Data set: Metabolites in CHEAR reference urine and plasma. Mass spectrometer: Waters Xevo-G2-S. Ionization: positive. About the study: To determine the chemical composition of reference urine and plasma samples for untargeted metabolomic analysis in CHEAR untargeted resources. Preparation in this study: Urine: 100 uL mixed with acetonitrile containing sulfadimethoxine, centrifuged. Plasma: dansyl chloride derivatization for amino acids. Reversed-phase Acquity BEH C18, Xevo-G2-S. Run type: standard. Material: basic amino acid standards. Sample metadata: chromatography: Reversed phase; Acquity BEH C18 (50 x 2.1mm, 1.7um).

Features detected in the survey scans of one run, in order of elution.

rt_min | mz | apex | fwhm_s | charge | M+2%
5.36 | 501.082 | 3.1e2 | 17 | - | -
5.36 | 180.993 | 2.5e2 | 10 | - | -
5.38 | 1112.501 | 1.2e3 | 6 | - | -
5.38 | 178.131 | 1.1e3 | 7 | - | -
5.38 | 337.104 | 7.5e2 | 7 | - | -
5.38 | 312.006 | 7.5e2 | 20 | - | -
5.38 | 195.532 | 4.5e2 | 10 | - | -
5.38 | 217.108 | 4.4e2 | 13 | - | -
5.38 | 205.964 | 4.2e2 | 14 | - | -
5.38 | 254.049 | 3.5e2 | 15 | - | -
5.40 | 122.544 | 1.4e3 | 9 | - | -
5.40 | 272.011 | 9.0e2 | 10 | - | -
5.40 | 158.097 | 8.9e2 | 7 | - | -
5.40 | 372.068 | 6.8e2 | 11 | - | -
5.40 | 99.510 | 6.7e2 | 21 | - | -
5.40 | 157.096 | 6.2e2 | 11 | - | -
5.40 | 1111.460 | 5.8e2 | 11 | - | -
5.40 | 113.964 | 5.3e2 | 23 | - | -
5.40 | 238.045 | 4.4e2 | 5 | - | -
5.40 | 111.537 | 4.3e2 | 37 | - | -
5.40 | 293.854 | 4.2e2 | 13 | - | -
5.41 | 1112.597 | 1.7e3 | 7 | - | -
5.41 | 343.110 | 1.4e3 | 6 | - | -
5.41 | 323.119 | 1.3e3 | 7 | - | -
5.41 | 279.106 | 1.2e3 | 8 | - | -
5.41 | 579.264 | 7.9e2 | 16 | - | -
5.41 | 273.043 | 7.8e2 | 16 | - | -
5.41 | 286.886 | 7.0e2 | 16 | - | -
5.41 | 81.523 | 4.1e2 | 14 | - | -
5.41 | 251.998 | 4.0e2 | 10 | - | -
5.41 | 556.121 | 4.0e2 | 15 | - | -
5.41 | 286.905 | 4.0e2 | 13 | - | -
5.41 | 196.523 | 3.6e2 | 9 | - | -
5.41 | 146.063 | 3.6e2 | 6 | - | -
5.43 | 296.041 | 1.2e3 | 6 | - | -
5.43 | 332.023 | 9.9e2 | 9 | - | -
5.43 | 171.106 | 7.3e2 | 10 | - | -
5.43 | 306.894 | 7.0e2 | 16 | - | -
5.43 | 156.080 | 6.7e2 | 13 | - | -
5.43 | 211.123 | 6.4e2 | 9 | - | -
